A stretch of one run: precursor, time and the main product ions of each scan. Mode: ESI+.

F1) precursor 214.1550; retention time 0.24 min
 Product m/z     Relative
    197.1212          999
    172.9809          126
    172.1372           51
    172.1003           44
    155.0750          372
    131.0770           49
    127.0812          345
    113.9469           47
    113.0307          428
     85.0377          160

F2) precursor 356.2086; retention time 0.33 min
 Product m/z     Relative
    339.1898          999
    338.1839          881
    310.1914          911
    292.1805          970
    225.1039          250
    207.0934          239
    189.0835          242
    179.0993          263
    161.0889          201
     86.0940          189

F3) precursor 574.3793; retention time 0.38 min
 Product m/z     Relative
    525.2483          306
    492.0824          311
    476.8499          959
    332.8919          322
    296.8695          630
    294.8749          999
    234.9151          440
    166.9514          313
    136.9401          496
    114.8923          434

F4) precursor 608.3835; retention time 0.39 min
 Product m/z     Relative
    575.6501          135
    559.3035          347
    526.2347          967
    510.9456          198
    510.2607          999
    346.9292          141
    330.9568          166
    292.8794          135
    166.9495          207
    136.9388          127

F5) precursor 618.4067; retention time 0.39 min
 Product m/z     Relative
    569.2808          427
    520.8379          999
    490.8106          368
    346.9289          371
    332.8937          482
    316.9207          424
    294.8718          644
    292.8810          571
    234.9145          513
    136.9418          441

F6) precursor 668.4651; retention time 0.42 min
 Product m/z     Relative
    668.4652          999
    570.8289          392
    488.8322          127
    472.8579          191
    332.8996           62
    316.9208          128
    308.8499           70
    292.8758          328
    234.9189           87
    218.9412           60

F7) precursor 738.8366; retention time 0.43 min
 Product m/z     Relative
    738.8386          557
    690.3989          254
    689.8984          999
    641.3481          183
    640.8589          484
    559.1465          246
    543.1680          272
    542.8865          254
    332.8946          192
    316.9214          209

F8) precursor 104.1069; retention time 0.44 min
 Product m/z     Relative
    104.1088          999
     60.0842          462
     59.0759           32
     58.0688          311

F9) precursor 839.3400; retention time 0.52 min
 Product m/z     Relative
    839.3373          124
    453.1657          999
    425.1352          418

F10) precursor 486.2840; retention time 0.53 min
 Product m/z     Relative
    486.2845          999
    477.8419           51
    469.3365          293
    387.1795           79
    203.1639           41
    159.1401           41
    145.1228           59
    133.0864           35
    100.1138          275
     89.0622           47

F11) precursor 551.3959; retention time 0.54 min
 Product m/z     Relative
    551.3918          263
    542.8780           48
    453.1676          999

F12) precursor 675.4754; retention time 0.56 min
 Product m/z     Relative
    675.4724          999
    666.9459           25
    453.1692           87
    437.1923          502
    425.1390           36
    416.2141           22
    415.2132           17
    177.1118           19
    159.1379           19
    133.0857           26

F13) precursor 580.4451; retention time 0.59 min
 Product m/z     Relative
    572.4061          281
    571.9018          999
    203.1651          214
    191.1255          193
    177.1132          150
    166.1299          147
    159.1373          183
    145.1222          214
    133.0868          329
     89.0616          267

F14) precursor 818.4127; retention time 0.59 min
 Product m/z     Relative
    818.4089          246
    432.2379          477
    415.2121          999
    404.2065          143
    387.1804          253
    281.1382           58
    135.0810           30
    119.0862          108

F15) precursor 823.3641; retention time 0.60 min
 Product m/z     Relative
    823.3587          331
    453.1656           43
    437.1929          999
    409.1613          236

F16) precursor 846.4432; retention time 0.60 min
 Product m/z     Relative
    846.4382          175
    432.2364          495
    415.2096          999
    397.2014           43
    295.1177           42
    281.1384          136
    135.0809           62
    119.0858          149

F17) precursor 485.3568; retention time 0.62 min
 Product m/z     Relative
    485.3546          999
    476.8414          378
    283.1755           37
    203.1650           53
    159.1381           67
    147.0992           38
    145.1208           42
    133.0858           63
     89.0601           84
     59.0530           51

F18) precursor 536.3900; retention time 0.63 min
 Product m/z     Relative
    536.3886          999
    527.8770          239
    454.1705          508
    453.1681           48
    438.2046           34
    203.1658           38
    159.1377           53
    145.1228           51
    133.0854           41
     89.0625           39

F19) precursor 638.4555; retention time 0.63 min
 Product m/z     Relative
    638.4504          999
    630.4553           23
    629.9405           75
    453.1628           24
    203.1633           22
    191.1270           20
    159.1386           30
    145.1239           32
    133.0845           18
     89.0621           23

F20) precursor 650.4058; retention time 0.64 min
 Product m/z     Relative
    650.4049          999
    437.1918           19
    415.2094          110
    219.1741          534
    119.0862           33

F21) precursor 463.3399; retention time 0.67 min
 Product m/z     Relative
    463.3392          999
    454.8271          504
    428.2686          108
    418.2157           93
    203.1631           58
    191.1272           50
    159.1366           71
    145.1225           51
     89.0611           51
     59.0521           53

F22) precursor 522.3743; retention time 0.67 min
 Product m/z     Relative
    522.3741          999
    514.3630           63
    513.8611          220
    437.1962           42
    159.1369           34
    147.0996           32
    145.1218           47
    133.0855           50
     89.0617           47
     59.0527           37

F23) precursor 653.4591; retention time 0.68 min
 Product m/z     Relative
    653.4589          999
    645.4506           16
    644.9455           65
    203.1667           14
    191.1293           18
    177.1131           17
    159.1386           24
    145.1221           18
    133.0868           29
     89.0615           17

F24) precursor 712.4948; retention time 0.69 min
 Product m/z     Relative
    712.4927          999
    703.9730           36
    454.1686           16
    438.1967           25
    437.1915           16
    432.2419           16
    415.2098           29
    159.1372           15
    133.0873           23
     89.0619           15

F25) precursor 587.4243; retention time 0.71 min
 Product m/z     Relative
    587.4238          999
    579.4086           28
    578.9093          127
    437.1930           36
    203.1653           22
    177.1120           22
    159.1382           30
    145.1240           24
    133.0872           42
     89.0620           25

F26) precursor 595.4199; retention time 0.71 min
 Product m/z     Relative
    595.4210          999
    586.9067           97
    535.1599          180
    437.1955           21
    177.1138           23
    159.1380           19
    147.1018           17
    145.1218           19
    133.0863           33
     89.0610           24

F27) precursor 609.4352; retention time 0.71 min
 Product m/z     Relative
    609.4351          999
    600.9234          113
    203.1630           22
    191.1282           22
    189.1473           19
    159.1383           19
    147.1014           18
    145.1217           26
    133.0854           27
     89.0616           19

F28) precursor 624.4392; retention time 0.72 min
 Product m/z     Relative
    624.4415          999
    615.9265           85
    191.1273           13
    189.1482           17
    177.1114           19
    159.1389           24
    147.1014           17
    145.1239           20
    133.0862           31
     89.0614           22

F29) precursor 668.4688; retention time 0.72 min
 Product m/z     Relative
    668.4680          999
    659.9539           53
    203.1643           11
    189.1475           11
    177.1124           16
    159.1385           21
    147.1026           14
    145.1216           13
    133.0866           19
     89.0622           17

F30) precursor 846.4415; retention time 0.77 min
 Product m/z     Relative
    846.4386          110
    432.2371          257
    415.2102          999
    281.1390           98
    135.0813           39
    119.0863          107

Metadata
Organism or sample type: Homo sapiens
Study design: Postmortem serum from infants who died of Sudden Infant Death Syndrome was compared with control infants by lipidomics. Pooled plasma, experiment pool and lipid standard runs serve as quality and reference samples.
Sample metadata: method: positive mode; clinical group: Sudden Infant Death Syndrome; material: postmortem serum
Data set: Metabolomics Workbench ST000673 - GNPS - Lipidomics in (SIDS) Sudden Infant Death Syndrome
